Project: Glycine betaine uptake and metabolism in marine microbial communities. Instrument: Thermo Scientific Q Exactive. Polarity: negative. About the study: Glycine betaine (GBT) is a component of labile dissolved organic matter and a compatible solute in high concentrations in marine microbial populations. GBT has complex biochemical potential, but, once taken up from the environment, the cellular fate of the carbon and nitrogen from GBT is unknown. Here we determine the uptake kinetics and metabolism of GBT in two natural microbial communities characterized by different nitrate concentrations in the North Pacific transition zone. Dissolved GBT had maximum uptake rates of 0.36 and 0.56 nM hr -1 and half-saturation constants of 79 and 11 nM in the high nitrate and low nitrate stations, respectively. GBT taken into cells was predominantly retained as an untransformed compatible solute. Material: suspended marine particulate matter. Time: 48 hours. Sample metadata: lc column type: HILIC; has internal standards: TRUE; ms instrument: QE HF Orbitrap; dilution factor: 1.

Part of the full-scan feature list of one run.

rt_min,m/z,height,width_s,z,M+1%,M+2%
8.84,167.836,8.0e5,18,-,-,-
8.86,61.001,1.2e6,13,-,-,-
8.92,134.894,2.2e6,39,-,-,-
8.94,61.001,1.1e6,4,-,-,-
8.94,136.891,7.3e5,38,-,-,-
8.96,151.025,1.8e6,16,1,7,-
8.96,155.910,1.0e6,16,-,-,-
8.96,157.908,7.9e5,16,1,16,26
8.97,94.924,1.3e6,12,-,-,-
9.02,60.983,1.2e6,14,-,-,-
9.07,132.867,1.0e6,35,-,-,-
9.10,60.983,1.1e6,9,-,-,-
9.12,60.996,4.8e6,21,-,-,-
9.15,61.001,9.7e5,9,-,-,-
9.16,155.001,2.6e6,26,-,-,-
9.16,92.927,2.5e6,61,-,-,-
9.26,61.987,2.8e6,4,-,-,-
9.27,60.008,1.3e6,21,1,8,-
9.27,60.983,9.5e5,11,-,-,-
9.27,61.001,8.5e5,16,-,-,-
9.29,94.924,1.9e6,54,-,-,-
9.37,61.987,2.9e6,7,-,-,-
9.48,61.987,3.3e6,6,-,-,-
9.51,132.867,9.2e5,12,-,-,-
9.71,197.808,1.4e8,4,-,-,-
9.71,195.811,1.1e8,5,-,-,-
9.71,160.841,3.7e7,6,-,-,-
9.71,132.867,1.3e6,19,-,-,-
9.71,134.864,1.0e6,61,-,-,-
9.71,70.945,9.9e5,20,-,-,-
9.71,72.942,9.3e5,19,-,-,-
9.76,96.969,1.1e7,43,1,1,40
9.76,61.987,4.1e6,17,-,-,-
9.80,144.869,1.4e6,7,-,-,-
9.82,61.987,3.7e6,4,-,-,-
9.82,146.866,1.5e6,8,-,-,-
9.82,244.083,1.4e6,8,1,20,-
9.83,130.888,6.6e6,7,1,11,40
9.83,128.891,5.9e6,7,1,13,-
9.83,289.070,4.1e6,6,1,10,33
9.85,155.910,9.6e5,5,-,-,-
9.85,60.983,9.1e5,6,-,-,-
9.85,157.908,7.4e5,4,-,-,-
9.88,132.056,8.6e5,13,-,-,-
9.88,169.833,7.4e5,7,-,-,-
9.88,167.836,6.3e5,5,-,-,-
9.90,107.035,1.1e6,8,-,-,-
9.91,61.001,1.2e6,7,-,-,-
9.93,61.987,3.0e6,20,-,-,-
9.93,253.093,1.9e6,10,1,13,-
9.94,107.035,1.0e6,5,-,-,-
9.94,255.233,7.2e5,127,-,-,-
9.96,60.983,1.3e6,8,-,-,-
10.02,60.996,5.9e6,20,-,-,-
10.08,106.040,3.5e6,7,-,-,-
10.08,107.035,1.3e6,8,-,-,-
10.08,60.983,1.1e6,7,-,-,-
10.08,83.024,9.9e5,7,-,-,-
10.08,109.040,9.8e5,7,-,-,-
10.10,115.003,1.5e6,17,-,-,-
10.12,60.870,7.1e5,30,-,-,-
10.13,61.001,1.4e6,6,-,-,-
10.15,167.020,2.3e6,12,-,-,-
10.16,60.988,6.1e6,35,-,-,-
10.16,90.970,1.1e6,21,-,-,-
10.19,60.983,1.2e6,9,-,-,-
10.21,135.029,1.6e6,15,-,-,-
10.32,61.001,1.2e6,5,-,-,-
10.39,60.870,8.0e5,4,-,-,-
10.41,61.001,1.3e6,69,-,-,-
10.42,145.051,7.7e5,4,-,-,-
10.44,60.996,5.9e6,6,-,-,-
10.47,61.001,1.2e6,5,-,-,-
10.50,253.093,2.5e6,14,1,8,-
10.55,80.964,9.9e5,125,-,-,-
10.56,60.983,1.4e6,19,-,-,-
10.58,61.001,1.2e6,5,-,-,-
10.59,245.043,1.0e6,13,-,-,-
10.61,60.982,8.4e5,8,-,-,-
10.64,61.004,6.7e5,7,-,-,-
10.67,106.040,4.2e6,5,-,-,-
10.71,60.996,6.8e6,18,-,-,-
10.71,61.987,2.3e6,126,-,-,-
10.74,94.980,1.1e7,19,-,-,-
10.74,172.957,4.3e6,13,-,-,-
10.75,154.947,1.8e6,13,-,-,-
10.75,95.979,7.2e5,18,-,-,-
10.77,76.969,1.2e6,20,-,-,-
10.78,60.983,1.3e6,10,-,-,-
10.80,106.040,7.3e6,9,-,-,-
10.80,107.035,2.6e6,4,-,-,-
10.80,145.051,1.8e6,4,-,-,-
10.80,109.040,1.7e6,9,-,-,-
10.80,132.056,1.5e6,4,-,-,-
10.80,148.051,9.4e5,4,-,-,-
10.80,91.029,9.2e5,9,-,-,-
10.80,131.035,7.9e5,8,-,-,-
10.80,120.056,7.8e5,6,-,-,-
10.80,136.051,7.1e5,4,-,-,-
10.80,163.062,6.8e5,5,-,-,-
10.86,60.870,6.3e5,13,-,-,-
10.90,61.000,1.2e6,11,-,-,-
10.93,116.928,8.5e5,50,-,-,-
10.96,60.870,6.6e5,11,-,-,-
10.99,60.988,6.6e6,50,-,-,-
11.03,124.006,4.3e6,12,1,3,4
11.07,65.013,7.4e5,4,-,-,-
11.09,60.996,6.6e6,10,-,-,-
11.09,128.032,2.8e6,9,-,-,-
11.15,121.029,1.0e6,20,1,13,-
11.17,61.001,1.0e6,7,-,-,-
11.20,165.019,2.8e6,17,1,11,-
11.30,60.996,7.1e6,8,-,-,-
11.30,60.008,1.7e6,128,-,-,-
11.34,60.983,1.4e6,10,-,-,-
11.40,155.059,7.7e5,18,-,-,-
11.45,83.024,1.4e6,4,-,-,-
11.45,109.040,1.3e6,7,-,-,-
11.45,145.051,8.4e5,7,-,-,-
11.50,60.983,1.4e6,7,-,-,-
11.56,267.073,3.9e6,12,1,11,3
11.57,60.988,6.1e6,17,-,-,-
11.57,106.040,5.6e6,15,-,-,-
11.57,132.056,1.0e6,23,-,-,-
11.64,60.983,1.3e6,6,-,-,-
11.70,60.996,6.7e6,22,-,-,-
11.70,107.035,1.8e6,6,-,-,-
11.70,65.013,8.5e5,4,-,-,-
11.70,91.029,7.1e5,5,-,-,-
11.72,90.970,1.6e6,106,-,-,-
11.73,214.071,1.4e6,703,-,-,-
11.81,60.983,9.9e5,8,-,-,-
11.84,60.983,1.4e6,12,-,-,-
11.89,61.001,1.4e6,33,-,-,-
11.90,353.150,3.3e6,13,-,-,-
12.00,106.040,5.3e6,6,-,-,-
12.00,107.035,1.9e6,5,-,-,-
12.00,60.983,1.3e6,13,-,-,-
12.00,132.056,1.3e6,6,-,-,-
12.00,145.051,8.7e5,4,-,-,-
12.03,61.001,1.4e6,7,-,-,-
12.06,351.042,1.5e6,14,-,-,-
12.08,60.988,6.8e6,36,-,-,-
12.11,90.970,1.4e6,13,-,-,-
12.14,60.983,1.4e6,9,-,-,-
12.20,60.983,1.2e6,8,-,-,-
12.22,317.055,1.5e6,9,1,12,-
12.22,60.870,7.2e5,11,-,-,-
12.23,146.045,4.8e6,10,1,7,-
12.25,60.983,1.2e6,12,-,-,-
12.25,168.027,7.3e5,13,-,-,-
12.25,128.034,6.4e5,11,-,-,-
12.30,90.970,1.5e6,13,-,-,-
12.30,94.979,7.9e5,9,-,-,-
12.31,60.996,6.3e6,30,-,-,-
12.35,107.035,1.9e6,9,-,-,-
12.42,106.040,4.1e6,8,-,-,-
12.42,60.870,8.2e5,10,-,-,-
12.42,145.051,6.7e5,14,-,-,-
12.44,94.980,7.0e5,65,-,-,-
12.46,60.983,1.3e6,6,-,-,-
12.49,60.988,6.0e6,6,-,-,-
12.49,60.983,1.2e6,12,-,-,-
12.54,60.996,6.4e6,4,-,-,-
12.54,61.002,9.6e5,8,-,-,-
12.57,121.043,4.1e6,10,1,4,-
12.58,117.018,8.2e5,14,-,-,-
12.58,171.016,6.9e5,12,-,-,-
12.62,109.040,1.7e6,8,-,-,-
12.62,90.970,1.5e6,7,-,-,-
12.62,83.024,1.5e6,10,-,-,-
12.62,145.051,1.1e6,9,-,-,-
12.62,148.051,7.6e5,7,-,-,-
12.63,60.988,6.8e6,51,-,-,-
12.63,106.040,6.7e6,7,1,6,2
12.65,107.035,2.2e6,8,1,6,-
12.65,132.056,1.3e6,7,-,-,-
12.65,91.029,8.6e5,10,-,-,-
12.68,61.002,6.7e5,6,-,-,-
12.73,353.150,3.6e6,13,-,-,-
12.75,60.996,6.6e6,36,-,-,-
12.76,60.983,1.2e6,13,-,-,-
12.81,60.008,1.6e6,91,-,-,-
12.81,60.983,1.4e6,17,-,-,-
12.81,60.870,6.5e5,16,-,-,-
12.97,106.040,5.7e6,15,-,-,-
12.99,165.019,1.8e6,11,1,8,-
13.02,90.970,1.6e6,23,-,-,-
13.02,61.001,1.5e6,33,-,-,-
13.11,133.013,1.5e6,13,1,6,-
13.11,60.870,7.9e5,14,-,-,-
13.11,61.002,7.7e5,7,-,-,-
13.13,60.983,1.4e6,8,-,-,-
13.13,65.013,6.8e5,13,-,-,-
13.19,106.040,8.6e6,4,1,6,-
13.19,107.035,3.1e6,4,-,-,-
13.19,109.040,2.2e6,8,1,6,-
13.19,83.024,1.9e6,8,-,-,-
13.19,132.056,1.8e6,5,-,-,-
13.19,90.970,1.7e6,11,-,-,-
13.19,145.051,1.5e6,4,-,-,-
13.19,148.051,8.0e5,4,-,-,-
13.19,68.013,7.8e5,4,-,-,-
13.19,136.051,7.6e5,4,-,-,-
13.19,131.035,7.5e5,12,-,-,-
13.19,92.024,7.5e5,7,-,-,-
13.19,163.062,6.8e5,4,-,-,-
13.19,171.067,6.7e5,4,-,-,-
13.19,121.051,6.6e5,4,-,-,-
13.19,122.035,6.6e5,4,-,-,-
13.19,120.056,6.3e5,4,-,-,-
13.19,105.045,6.3e5,4,-,-,-
13.22,60.870,7.4e5,6,-,-,-
13.26,60.983,1.3e6,9,-,-,-
13.37,156.942,6.5e5,94,-,-,-
13.41,74.993,8.5e5,198,-,-,-
13.44,61.001,1.3e6,4,-,-,-
13.52,105.045,6.7e5,4,-,-,-
13.54,60.988,6.8e6,28,-,-,-
13.57,90.970,1.6e6,23,-,-,-
13.57,60.983,1.3e6,9,-,-,-
13.57,65.013,9.1e5,5,-,-,-
13.57,60.870,7.7e5,9,-,-,-
13.57,68.013,6.7e5,13,-,-,-
13.59,106.040,7.0e6,5,-,-,-
13.59,107.035,2.5e6,5,-,-,-
13.59,132.056,1.6e6,5,1,8,-
13.59,83.024,1.6e6,6,-,-,-
13.59,145.051,1.3e6,5,-,-,-
13.59,91.029,1.1e6,5,-,-,-
13.59,92.024,8.2e5,4,-,-,-
13.59,131.035,8.0e5,4,-,-,-
13.59,118.040,7.6e5,4,-,-,-
13.59,130.040,7.1e5,4,-,-,-
13.59,120.056,6.7e5,4,-,-,-
13.59,148.051,6.5e5,4,-,-,-
13.65,61.001,1.6e6,46,-,-,-
13.65,60.870,8.3e5,4,-,-,-
13.70,61.002,1.2e6,5,-,-,-
13.71,90.970,1.6e6,5,-,-,-
13.81,90.970,1.7e6,18,-,-,-
13.85,60.982,1.2e6,5,-,-,-
13.85,60.870,7.9e5,8,-,-,-
13.90,60.870,7.6e5,4,-,-,-
13.95,60.983,1.4e6,9,-,-,-
14.01,140.977,8.3e6,5,-,-,-
14.01,95.983,4.4e6,5,-,-,-
14.03,61.995,1.1e7,703,-,-,-
14.06,96.941,6.5e5,5,-,-,-
14.07,61.001,1.5e6,9,-,-,-
14.07,61.017,8.9e5,11,-,-,-
14.07,152.917,7.3e5,27,-,-,-
14.09,106.040,1.0e7,4,-,-,-
14.09,97.958,6.6e6,5,-,-,-
14.09,107.035,3.4e6,5,-,-,-
14.09,83.024,2.4e6,4,-,-,-
14.09,109.040,2.4e6,4,-,-,-
14.09,132.056,1.5e6,6,-,-,-
14.09,145.051,1.5e6,6,-,-,-
14.09,65.013,1.3e6,3,-,-,-
14.09,91.029,1.1e6,4,-,-,-
14.09,176.997,7.5e5,5,-,-,-
14.09,82.029,7.4e5,3,-,-,-
14.09,82.040,6.8e5,6,-,-,-
14.10,196.931,2.3e6,16,-,-,-
14.12,60.992,7.5e8,703,-,-,-
14.12,194.927,1.4e8,16,-,-,-
14.12,196.923,1.3e7,15,-,-,-
14.12,79.956,3.2e6,14,-,-,-
14.12,195.927,2.1e6,16,-,-,-
14.12,330.842,1.2e6,15,-,-,-
14.14,96.959,7.8e8,16,1,0,5
14.14,176.916,1.6e6,14,-,-,-
14.15,62.996,7.9e6,703,-,-,-
14.15,97.958,6.0e6,4,-,-,-
14.15,97.205,6.9e5,16,-,-,-
14.17,60.008,1.7e6,380,-,-,-
14.17,60.983,1.7e6,10,-,-,-
14.17,96.942,1.3e6,10,-,-,-
14.17,61.002,8.4e5,14,-,-,-
14.17,96.714,6.7e5,16,-,-,-
14.18,98.963,6.6e6,16,-,-,-
14.18,216.909,3.5e6,24,-,-,-
14.18,314.865,1.5e6,14,1,18,24
14.20,97.958,5.5e6,8,-,-,-
14.23,107.035,1.6e6,8,-,-,-
14.23,61.996,1.1e6,367,-,-,-
14.23,61.000,9.9e5,5,-,-,-
14.25,60.870,8.3e5,20,-,-,-
14.25,96.977,7.8e5,9,-,-,-
14.26,118.941,1.3e6,34,-,-,-
14.28,136.939,7.4e5,25,-,-,-
14.33,60.988,7.4e6,31,-,-,-
14.33,88.987,1.8e6,27,-,-,-
14.38,60.983,1.6e6,24,-,-,-
14.42,60.870,8.0e5,6,-,-,-
14.52,61.001,1.4e6,35,-,-,-
14.54,109.040,1.9e6,5,-,-,-
14.54,83.024,1.5e6,6,-,-,-
14.54,145.051,1.1e6,4,-,-,-
14.54,91.029,9.3e5,14,-,-,-
14.54,136.051,6.8e5,5,-,-,-
14.55,60.870,6.9e5,15,-,-,-
14.59,60.983,1.2e6,6,-,-,-
14.67,60.988,6.1e6,5,-,-,-
14.67,90.970,1.5e6,24,-,-,-
14.68,136.051,6.5e5,6,-,-,-
14.75,60.983,1.3e6,8,-,-,-
14.81,90.970,1.6e6,10,-,-,-
14.83,109.040,2.2e6,8,-,-,-
14.83,60.983,1.3e6,4,-,-,-
14.86,60.988,6.2e6,9,-,-,-
14.89,60.983,1.4e6,14,-,-,-
14.93,107.035,3.7e6,5,-,-,-
14.93,145.051,1.7e6,4,-,-,-
14.93,131.035,9.2e5,6,-,-,-
14.93,136.051,8.8e5,5,-,-,-
14.93,148.051,8.5e5,10,-,-,-
14.93,134.035,8.3e5,6,-,-,-
14.93,163.062,8.3e5,4,-,-,-
14.93,121.051,7.8e5,10,-,-,-
14.93,171.067,6.9e5,6,-,-,-
14.93,105.045,6.7e5,10,-,-,-
15.01,60.870,7.5e5,9,-,-,-
15.06,83.024,2.3e6,5,-,-,-
15.06,163.062,7.4e5,5,-,-,-
15.06,148.051,7.4e5,5,-,-,-
15.06,136.051,6.9e5,5,-,-,-
15.06,68.013,6.6e5,5,-,-,-
15.07,60.996,7.0e6,17,-,-,-
15.09,61.000,1.3e6,14,-,-,-
15.14,106.040,8.9e6,5,1,6,-
15.14,107.035,3.0e6,6,-,-,-
15.14,109.040,2.2e6,5,-,-,-
15.14,83.024,2.0e6,5,-,-,-
15.14,60.983,1.4e6,19,-,-,-
15.14,68.013,7.6e5,4,-,-,-
15.14,148.051,7.2e5,6,-,-,-
15.14,92.024,7.0e5,7,-,-,-
15.14,120.056,7.0e5,10,-,-,-
15.14,65.013,6.5e5,5,-,-,-
15.14,82.029,6.4e5,5,-,-,-
15.15,145.051,1.2e6,4,-,-,-
15.15,122.035,6.6e5,4,-,-,-
15.23,60.983,1.4e6,28,-,-,-
15.25,60.988,6.9e6,29,-,-,-
15.30,90.970,1.6e6,34,-,-,-
15.31,131.035,6.5e5,5,-,-,-
15.39,65.013,1.0e6,4,-,-,-
15.41,132.056,1.7e6,13,-,-,-
15.41,145.051,1.5e6,6,-,-,-
15.41,131.035,8.0e5,7,-,-,-
15.41,136.051,7.8e5,7,-,-,-
15.41,163.062,7.7e5,6,-,-,-
15.41,121.051,7.2e5,7,-,-,-
15.41,171.067,6.9e5,6,-,-,-
15.45,60.996,6.5e6,21,-,-,-
15.58,90.970,1.8e6,59,-,-,-
15.61,61.001,1.3e6,78,-,-,-
15.67,106.040,9.3e6,5,-,-,-
15.67,107.035,3.4e6,5,1,5,-
15.67,109.040,2.8e6,5,-,-,-
15.67,83.024,2.6e6,5,-,-,-
15.67,145.051,1.9e6,4,-,-,-
15.67,91.029,1.2e6,6,-,-,-
15.67,136.051,1.1e6,5,-,-,-
15.67,122.035,1.0e6,5,-,-,-
15.67,92.024,9.8e5,4,-,-,-
15.67,65.013,9.7e5,6,-,-,-
15.67,68.013,9.7e5,5,-,-,-
15.67,163.062,9.1e5,4,-,-,-
15.67,148.051,8.7e5,5,-,-,-
15.67,66.009,8.2e5,5,-,-,-
15.67,131.035,7.6e5,11,-,-,-
15.67,134.035,7.4e5,5,-,-,-
15.67,82.029,6.7e5,6,-,-,-
15.67,159.067,6.5e5,5,-,-,-
15.67,120.056,6.5e5,6,-,-,-
15.67,150.067,6.4e5,5,-,-,-
15.69,61.001,1.3e6,8,-,-,-
15.70,116.928,9.0e5,30,-,-,-
15.74,60.983,1.5e6,17,-,-,-
15.83,60.870,6.5e5,7,-,-,-
15.88,60.870,7.6e5,6,-,-,-
15.92,60.983,1.5e6,14,-,-,-
15.96,60.988,6.6e6,76,-,-,-
15.96,61.002,1.0e6,9,-,-,-
15.96,209.009,6.4e5,13,-,-,-
16.02,60.983,1.4e6,16,-,-,-
16.05,61.115,8.9e5,6,-,-,-
16.31,60.983,1.1e6,15,-,-,-
16.37,106.040,6.4e6,6,-,-,-
16.37,107.035,2.3e6,6,-,-,-
16.37,109.040,2.1e6,6,-,-,-
16.37,83.024,1.8e6,6,-,-,-
16.37,60.983,1.3e6,11,-,-,-
16.37,91.029,1.2e6,5,-,-,-
16.37,145.051,9.7e5,5,-,-,-
16.37,136.051,7.5e5,6,-,-,-
16.37,92.024,7.3e5,6,-,-,-
